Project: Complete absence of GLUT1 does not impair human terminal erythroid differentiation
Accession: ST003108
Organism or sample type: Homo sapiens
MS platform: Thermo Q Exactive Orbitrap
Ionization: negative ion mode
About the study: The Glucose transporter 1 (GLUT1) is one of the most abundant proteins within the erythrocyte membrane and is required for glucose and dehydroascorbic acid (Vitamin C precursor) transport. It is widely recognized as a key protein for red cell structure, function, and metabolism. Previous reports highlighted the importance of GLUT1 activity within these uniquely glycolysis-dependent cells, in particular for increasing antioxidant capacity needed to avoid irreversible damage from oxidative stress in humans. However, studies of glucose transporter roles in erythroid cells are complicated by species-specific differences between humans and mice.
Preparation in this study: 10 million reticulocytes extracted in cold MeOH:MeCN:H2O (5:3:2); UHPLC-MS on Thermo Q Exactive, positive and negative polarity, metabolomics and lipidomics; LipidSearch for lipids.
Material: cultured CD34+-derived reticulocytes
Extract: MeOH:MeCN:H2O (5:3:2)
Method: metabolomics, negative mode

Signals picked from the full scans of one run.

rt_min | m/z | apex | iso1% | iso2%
3.03 | 112.014 | 5.3e3 | - | -
3.04 | 131.989 | 1.7e4 | - | -
3.04 | 161.934 | 5.9e3 | - | -
3.05 | 441.250 | 6.7e4 | 33 | -
3.05 | 417.205 | 5.8e4 | - | -
3.05 | 144.110 | 1.0e4 | - | -
3.05 | 181.024 | 7.3e3 | - | -
3.05 | 183.102 | 7.0e3 | - | -
3.05 | 613.559 | 6.3e3 | - | -
3.05 | 419.202 | 2.3e4 | - | -
3.05 | 549.383 | 8.6e3 | - | -
3.05 | 692.470 | 8.2e3 | - | -
3.05 | 227.014 | 8.2e3 | - | -
3.05 | 722.472 | 8.0e3 | - | -
3.05 | 487.419 | 7.8e3 | - | -
3.05 | 130.943 | 7.6e3 | - | -
3.06 | 645.130 | 4.6e4 | 60 | 64
3.06 | 314.078 | 3.2e4 | - | -
3.06 | 150.001 | 1.2e4 | - | -
3.06 | 79.956 | 6.3e3 | - | -
3.07 | 168.029 | 7.8e3 | - | -
3.07 | 242.220 | 5.1e3 | - | -
3.08 | 231.087 | 6.7e3 | - | -
3.08 | 298.047 | 6.4e3 | - | -
3.08 | 136.897 | 1.6e4 | - | -
3.08 | 255.196 | 9.6e3 | - | -
3.08 | 804.569 | 9.0e3 | - | -
3.08 | 687.474 | 8.7e3 | - | -
3.08 | 515.350 | 8.3e3 | - | -
3.08 | 729.564 | 7.1e3 | - | -
3.08 | 169.015 | 6.4e3 | - | -
3.08 | 736.528 | 6.3e3 | - | -
3.09 | 724.485 | 3.5e4 | - | -
3.09 | 723.479 | 2.1e4 | - | -
3.09 | 599.544 | 1.6e4 | 57 | -
3.09 | 513.363 | 1.1e4 | - | -
3.09 | 709.463 | 1.0e4 | - | -
3.09 | 765.559 | 1.0e4 | - | -
3.09 | 135.944 | 9.4e3 | - | -
3.09 | 595.372 | 9.2e3 | - | -
3.09 | 680.477 | 8.4e3 | - | -
3.09 | 145.049 | 7.6e3 | - | -
3.10 | 146.965 | 7.5e3 | - | -
3.10 | 325.311 | 6.9e3 | - | -
3.10 | 722.972 | 6.3e3 | - | -
3.10 | 213.076 | 5.6e3 | - | -
3.10 | 110.897 | 5.5e3 | - | -
3.10 | 113.023 | 6.6e3 | - | -
3.11 | 128.932 | 6.6e3 | - | -
3.11 | 96.007 | 6.6e3 | - | -
3.12 | 433.332 | 9.3e3 | - | -
3.12 | 544.450 | 2.5e4 | - | -
3.12 | 554.479 | 1.1e4 | - | -
3.12 | 568.494 | 9.9e3 | - | -
3.12 | 571.469 | 9.0e3 | - | -
3.12 | 404.328 | 8.6e3 | - | -
3.12 | 786.673 | 8.3e3 | - | -
3.13 | 564.330 | 1.0e4 | - | -
3.13 | 546.447 | 7.6e3 | - | -
3.13 | 160.942 | 6.8e3 | - | -
3.14 | 403.306 | 3.2e4 | 29 | -
3.14 | 403.289 | 8.9e3 | - | -
3.14 | 179.988 | 5.1e3 | - | -
3.15 | 417.322 | 6.8e4 | 21 | -
3.15 | 393.278 | 4.6e4 | 35 | 41
3.15 | 367.358 | 2.0e4 | - | -
3.15 | 499.379 | 1.2e4 | - | -
3.15 | 743.542 | 1.1e4 | - | -
3.15 | 118.028 | 6.7e3 | - | -
3.15 | 596.347 | 6.7e3 | - | -
3.15 | 561.437 | 6.0e3 | - | -
3.15 | 426.186 | 5.7e3 | - | -
3.15 | 273.098 | 5.7e3 | - | -
3.17 | 479.374 | 1.8e4 | - | -
3.17 | 655.422 | 1.6e4 | - | -
3.17 | 465.358 | 1.2e4 | - | -
3.17 | 297.280 | 1.1e4 | - | -
3.17 | 898.490 | 8.9e3 | - | -
3.17 | 170.045 | 6.5e3 | - | -
3.17 | 835.532 | 6.5e3 | - | -
3.17 | 141.091 | 5.4e3 | - | -
3.17 | 333.280 | 2.4e4 | - | -
3.17 | 599.544 | 2.3e4 | 53 | -
3.17 | 168.988 | 1.8e4 | - | -
3.17 | 392.319 | 1.3e4 | - | -
3.17 | 643.576 | 1.1e4 | - | -
3.17 | 672.453 | 9.7e3 | - | -
3.17 | 369.258 | 7.6e3 | - | -
3.17 | 778.572 | 7.0e3 | - | -
3.18 | 611.329 | 8.6e3 | - | -
3.18 | 141.922 | 8.4e3 | - | -
3.18 | 311.295 | 7.2e3 | - | -
3.18 | 143.034 | 7.2e3 | - | -
3.18 | 168.029 | 6.2e3 | - | -
3.18 | 162.913 | 6.2e3 | - | -
3.18 | 337.205 | 5.2e3 | - | -
3.18 | 156.995 | 4.9e3 | - | -
3.19 | 122.974 | 1.9e4 | - | -
3.19 | 68.994 | 1.7e4 | - | -
3.19 | 126.904 | 1.1e4 | - | -
3.19 | 595.372 | 1.1e4 | - | -
3.19 | 288.072 | 8.8e3 | - | -
3.19 | 130.943 | 8.2e3 | - | -
3.19 | 554.301 | 7.9e3 | - | -
3.19 | 187.133 | 7.0e3 | - | -
3.19 | 347.094 | 6.4e3 | - | -
3.19 | 257.239 | 6.3e3 | - | -
3.19 | 146.965 | 6.3e3 | - | -
3.19 | 299.149 | 5.5e3 | - | -
3.20 | 513.364 | 1.3e4 | - | -
3.20 | 585.357 | 7.5e3 | - | -
3.20 | 736.527 | 7.0e3 | - | -
3.21 | 136.963 | 7.1e3 | - | -
3.22 | 327.180 | 7.3e3 | - | -
3.22 | 295.264 | 1.7e4 | - | -
3.22 | 571.436 | 7.7e3 | - | -
3.22 | 212.998 | 6.6e3 | - | -
3.22 | 499.090 | 6.5e3 | - | -
3.22 | 190.014 | 5.7e3 | - | -
3.23 | 158.974 | 1.9e4 | - | -
3.23 | 271.228 | 1.2e4 | - | -
3.23 | 125.899 | 1.0e4 | - | -
3.23 | 737.496 | 9.1e3 | - | -
3.23 | 103.039 | 9.0e3 | - | -
3.23 | 677.449 | 8.8e3 | - | -
3.23 | 487.419 | 8.0e3 | - | -
3.24 | 822.650 | 7.6e3 | - | -
3.24 | 227.092 | 6.7e3 | - | -
3.24 | 111.007 | 6.6e3 | - | -
3.25 | 578.346 | 2.4e4 | - | -
3.25 | 90.026 | 8.4e3 | - | -
3.25 | 705.981 | 7.3e3 | - | -
3.25 | 874.491 | 6.7e3 | - | -
3.25 | 747.515 | 5.4e3 | - | -
3.25 | 369.258 | 8.5e3 | - | -
3.25 | 371.138 | 8.1e3 | - | -
3.25 | 581.357 | 7.1e3 | - | -
3.25 | 561.437 | 6.7e3 | - | -
3.25 | 112.986 | 6.6e3 | - | -
3.25 | 682.549 | 6.3e3 | - | -
3.27 | 253.093 | 1.1e4 | - | -
3.27 | 144.044 | 9.1e3 | - | -
3.27 | 96.007 | 7.2e3 | - | -
3.27 | 596.348 | 7.1e3 | - | -
3.27 | 173.063 | 6.2e3 | - | -
3.29 | 736.492 | 2.3e4 | - | -
3.29 | 607.217 | 1.9e4 | - | -
3.29 | 571.240 | 1.7e4 | - | -
3.29 | 709.463 | 1.1e4 | - | -
3.29 | 240.081 | 1.0e4 | - | -
3.29 | 325.311 | 1.0e4 | - | -
3.29 | 221.066 | 9.0e3 | - | -
3.29 | 311.295 | 7.8e3 | - | -
3.29 | 155.107 | 7.3e3 | - | -
3.29 | 426.187 | 7.0e3 | - | -
3.29 | 205.159 | 6.2e3 | - | -
3.29 | 446.241 | 6.1e3 | - | -
3.30 | 820.553 | 1.4e4 | - | -
3.30 | 125.899 | 1.2e4 | - | -
3.30 | 898.490 | 1.0e4 | - | -
3.30 | 259.118 | 6.8e3 | - | -
3.30 | 140.034 | 6.7e3 | - | -
3.30 | 648.513 | 5.8e3 | - | -
3.30 | 313.114 | 5.1e3 | - | -
3.30 | 327.180 | 9.7e3 | - | -
3.30 | 288.072 | 8.9e3 | - | -
3.30 | 183.102 | 6.9e3 | - | -
3.30 | 408.268 | 6.8e3 | - | -
3.30 | 242.220 | 5.6e3 | - | -
3.31 | 778.572 | 6.9e3 | - | -
3.32 | 295.264 | 2.0e4 | - | -
3.32 | 150.001 | 6.6e3 | - | -
3.32 | 729.563 | 6.0e3 | - | -
3.32 | 287.114 | 5.4e3 | - | -
3.32 | 570.465 | 3.1e4 | 45 | 43
3.32 | 112.039 | 7.4e3 | - | -
3.33 | 267.233 | 6.0e3 | - | -
3.34 | 257.139 | 1.1e4 | - | -
3.34 | 594.510 | 1.0e4 | - | -
3.34 | 580.494 | 9.9e3 | - | -
3.34 | 90.026 | 9.1e3 | - | -
3.34 | 177.094 | 7.3e3 | - | -
3.34 | 195.044 | 7.1e3 | - | -
3.34 | 143.034 | 6.7e3 | - | -
3.34 | 191.074 | 6.5e3 | - | -
3.34 | 131.016 | 6.2e3 | - | -
3.35 | 369.301 | 1.6e4 | - | -
3.35 | 125.899 | 1.3e4 | - | -
3.35 | 130.050 | 7.7e3 | - | -
3.35 | 547.250 | 1.2e4 | - | -
3.35 | 229.144 | 7.8e3 | - | -
3.35 | 511.273 | 7.0e3 | - | -
3.36 | 212.999 | 6.5e3 | - | -
3.36 | 112.002 | 6.0e3 | - | -
3.37 | 112.998 | 8.1e3 | - | -
3.37 | 136.990 | 7.8e3 | - | -
3.37 | 731.436 | 6.7e3 | - | -
3.38 | 140.034 | 6.3e3 | - | -
3.38 | 175.042 | 5.6e3 | - | -
3.40 | 778.571 | 8.9e3 | - | -
3.40 | 709.965 | 7.9e3 | - | -
3.41 | 822.649 | 5.8e3 | - | -
3.42 | 125.899 | 1.8e4 | - | -
3.42 | 745.138 | 8.9e3 | - | -
3.42 | 279.233 | 7.0e3 | - | -
3.42 | 112.014 | 6.7e3 | - | -
3.43 | 339.200 | 7.1e4 | - | -
3.43 | 135.970 | 6.2e4 | - | -
3.43 | 138.889 | 2.9e4 | - | -
3.43 | 136.897 | 2.4e4 | - | -
3.43 | 287.994 | 2.3e4 | - | -
3.43 | 110.974 | 1.9e4 | - | -
3.43 | 133.990 | 1.3e4 | - | -
3.43 | 743.542 | 1.0e4 | - | -
3.43 | 87.018 | 9.1e3 | - | -
3.43 | 116.971 | 7.9e3 | - | -
3.43 | 720.150 | 7.7e3 | - | -
3.43 | 371.138 | 7.6e3 | - | -
3.43 | 174.933 | 7.2e3 | - | -
3.43 | 687.475 | 7.2e3 | - | -
3.43 | 160.910 | 1.3e4 | - | -
3.43 | 111.007 | 7.3e3 | - | -
3.43 | 112.039 | 7.1e3 | - | -
3.43 | 392.320 | 6.7e3 | - | -
3.43 | 159.029 | 6.6e3 | - | -
3.43 | 98.970 | 5.5e3 | - | -
3.44 | 353.342 | 1.0e4 | - | -
3.44 | 722.973 | 6.2e3 | - | -
3.44 | 146.965 | 6.1e3 | - | -
3.44 | 611.329 | 5.5e3 | - | -
3.44 | 203.074 | 5.3e3 | - | -
3.45 | 123.901 | 6.2e4 | - | -
3.45 | 513.357 | 2.0e4 | - | -
3.45 | 275.168 | 9.8e3 | - | -
3.46 | 127.075 | 9.6e3 | - | -
3.46 | 205.090 | 5.8e3 | - | -
3.47 | 357.196 | 1.3e4 | - | -
3.47 | 179.988 | 8.3e3 | - | -
3.47 | 125.059 | 7.5e3 | - | -
3.47 | 257.239 | 6.7e3 | - | -
3.47 | 757.656 | 3.3e4 | 67 | -
3.47 | 125.899 | 2.9e4 | - | -
3.47 | 567.535 | 2.7e4 | - | -
3.47 | 351.251 | 2.5e4 | - | -
3.47 | 383.189 | 1.5e4 | - | -
3.47 | 523.349 | 1.3e4 | - | -
3.47 | 925.845 | 1.2e4 | - | -
3.47 | 161.044 | 8.2e3 | - | -
3.47 | 130.050 | 6.9e3 | - | -
3.48 | 329.270 | 3.9e4 | - | -
3.48 | 445.372 | 3.5e4 | 41 | -
3.48 | 319.241 | 3.4e4 | - | -
3.48 | 589.469 | 3.2e4 | 43 | -
3.48 | 341.223 | 1.9e4 | - | -
3.48 | 926.847 | 1.2e4 | - | -
3.48 | 367.225 | 1.2e4 | - | -
3.48 | 138.859 | 9.8e3 | - | -
3.48 | 161.934 | 9.3e3 | - | -
3.48 | 273.075 | 9.0e3 | - | -
3.48 | 573.109 | 7.8e3 | - | -
3.48 | 420.153 | 7.7e3 | - | -
3.48 | 229.144 | 7.2e3 | - | -
3.48 | 425.364 | 7.1e3 | - | -
3.48 | 135.049 | 6.3e3 | - | -
3.48 | 202.970 | 5.8e3 | - | -
3.48 | 183.102 | 5.8e3 | - | -
3.49 | 645.130 | 9.1e3 | - | -
3.49 | 213.112 | 7.3e3 | - | -
3.49 | 514.359 | 8.0e3 | - | -
3.49 | 709.463 | 7.1e3 | - | -
3.50 | 241.180 | 6.3e3 | - | -
3.51 | 279.163 | 9.6e3 | - | -
3.51 | 736.526 | 6.7e3 | - | -
3.52 | 136.862 | 4.3e4 | - | -
3.52 | 309.280 | 3.7e4 | 19 | -
3.52 | 118.014 | 1.9e4 | - | -
3.52 | 470.261 | 1.4e4 | - | -
3.52 | 102.018 | 1.2e4 | - | -
3.52 | 126.934 | 1.2e4 | - | -
3.52 | 149.993 | 9.9e3 | - | -
3.52 | 255.196 | 8.0e3 | - | -
3.52 | 111.007 | 7.3e3 | - | -
3.52 | 271.228 | 7.1e3 | - | -
3.52 | 141.922 | 7.0e3 | - | -
3.52 | 98.970 | 6.7e3 | - | -
3.52 | 112.039 | 6.0e3 | - | -
3.52 | 311.295 | 5.5e3 | - | -
3.52 | 224.032 | 5.4e3 | - | -
3.53 | 118.931 | 4.0e4 | - | -
3.53 | 819.550 | 2.2e4 | - | -
3.53 | 475.390 | 1.5e4 | - | -
3.53 | 347.094 | 1.2e4 | - | -
3.53 | 162.913 | 9.8e3 | - | -
3.53 | 146.965 | 9.7e3 | - | -
3.53 | 822.649 | 8.5e3 | 68 | -
3.53 | 845.560 | 8.0e3 | - | -
3.53 | 369.258 | 7.7e3 | - | -
3.53 | 79.956 | 6.9e3 | - | -
3.54 | 167.019 | 6.5e3 | - | -
3.54 | 172.957 | 5.6e3 | - | -
3.55 | 119.945 | 1.1e4 | - | -
3.55 | 687.548 | 8.6e3 | - | -
3.55 | 720.150 | 6.1e3 | - | -
3.56 | 212.999 | 7.5e3 | - | -
3.56 | 125.899 | 3.6e4 | - | -
3.56 | 499.090 | 9.3e3 | - | -
3.56 | 96.007 | 8.5e3 | - | -
3.56 | 313.165 | 8.1e3 | - | -
3.56 | 271.119 | 7.2e3 | - | -
3.56 | 127.075 | 7.1e3 | - | -
3.56 | 112.002 | 6.5e3 | - | -
3.57 | 127.896 | 1.8e4 | - | -
3.57 | 217.853 | 1.4e4 | - | -
3.57 | 153.867 | 1.4e4 | - | -
3.57 | 155.107 | 9.0e3 | - | -
3.57 | 276.054 | 6.7e3 | - | -
3.58 | 257.939 | 1.9e4 | - | -
3.58 | 677.296 | 1.5e4 | - | -
3.58 | 679.293 | 9.8e3 | - | -
3.58 | 102.955 | 7.8e3 | - | -
3.59 | 583.378 | 8.7e3 | - | -
3.59 | 181.024 | 7.1e3 | - | -
3.59 | 215.128 | 7.0e3 | - | -
3.59 | 227.014 | 8.1e3 | - | -
3.59 | 144.044 | 7.3e3 | - | -
3.60 | 183.102 | 7.8e3 | - | -
3.60 | 645.130 | 6.7e3 | - | -
3.61 | 898.491 | 1.0e4 | - | -
3.61 | 257.139 | 9.1e3 | - | -
3.62 | 125.899 | 3.8e4 | - | -
3.62 | 593.445 | 2.0e4 | - | -
3.62 | 157.049 | 1.9e4 | - | -
3.62 | 557.468 | 1.5e4 | - | -
3.62 | 335.295 | 1.0e4 | - | -
3.63 | 793.562 | 1.1e4 | - | -
3.63 | 136.897 | 1.5e4 | - | -
3.63 | 135.044 | 8.6e3 | - | -
3.63 | 87.044 | 8.4e3 | - | -
3.64 | 787.510 | 1.8e4 | - | -
3.64 | 167.019 | 1.7e4 | - | -
3.64 | 369.301 | 1.7e4 | - | -
3.64 | 253.093 | 1.7e4 | - | -
3.64 | 143.034 | 1.1e4 | - | -
3.64 | 112.014 | 7.8e3 | - | -
3.65 | 913.583 | 6.0e4 | 41 | -
3.65 | 366.221 | 5.4e4 | - | -
3.65 | 515.214 | 4.3e4 | - | -
3.65 | 961.605 | 3.5e4 | 56 | -
3.65 | 421.148 | 2.8e4 | - | -
3.65 | 819.536 | 2.4e4 | - | -
3.65 | 173.063 | 2.0e4 | - | -
3.65 | 551.191 | 1.8e4 | - | -
3.65 | 131.016 | 1.0e4 | - | -
3.65 | 103.039 | 9.6e3 | - | -
3.65 | 205.089 | 8.9e3 | - | -
3.65 | 409.311 | 6.1e4 | 40 | -
3.66 | 311.117 | 1.9e4 | - | -
3.66 | 451.291 | 1.8e4 | - | -
3.66 | 122.031 | 1.2e4 | - | -
3.66 | 255.196 | 1.1e4 | - | -
3.67 | 118.931 | 6.7e4 | - | -
3.67 | 237.098 | 4.9e4 | - | -
3.67 | 100.966 | 3.3e4 | - | -
3.67 | 299.099 | 3.0e4 | - | -
3.67 | 719.149 | 2.7e4 | 65 | 97
3.67 | 110.897 | 2.6e4 | - | -
3.67 | 168.998 | 2.6e4 | - | -
3.67 | 213.185 | 2.4e4 | - | -
3.67 | 677.450 | 2.3e4 | - | -
3.67 | 408.268 | 1.3e4 | - | -
3.67 | 99.007 | 1.0e4 | - | -
3.67 | 467.286 | 6.6e4 | 31 | -
3.67 | 329.288 | 6.5e4 | - | -
3.67 | 588.341 | 5.0e4 | - | -
3.67 | 580.359 | 4.1e4 | - | -
3.67 | 704.598 | 3.0e4 | - | -
3.67 | 425.364 | 2.5e4 | - | -
3.67 | 221.066 | 2.5e4 | - | -
3.67 | 397.254 | 2.5e4 | - | -
3.67 | 161.099 | 2.3e4 | - | -
3.67 | 590.339 | 2.3e4 | - | -
3.67 | 175.079 | 2.1e4 | - | -
3.67 | 199.097 | 1.9e4 | - | -
3.67 | 142.974 | 1.5e4 | - | -
3.67 | 378.293 | 1.3e4 | - | -
3.67 | 177.058 | 1.3e4 | - | -
3.68 | 241.217 | 5.2e4 | - | -
3.68 | 411.169 | 3.4e4 | - | -
3.68 | 240.077 | 3.1e4 | - | -
3.68 | 269.248 | 3.1e4 | - | -
3.68 | 297.243 | 2.7e4 | - | -
3.68 | 269.212 | 2.3e4 | - | -
3.68 | 585.528 | 2.0e4 | - | -
3.68 | 100.924 | 1.8e4 | - | -
3.68 | 570.331 | 1.7e4 | - | -
3.68 | 331.284 | 1.7e4 | - | -
3.68 | 371.138 | 1.6e4 | - | -
3.68 | 275.168 | 1.5e4 | - | -
3.68 | 611.329 | 1.4e4 | - | -
3.68 | 257.239 | 1.2e4 | - | -
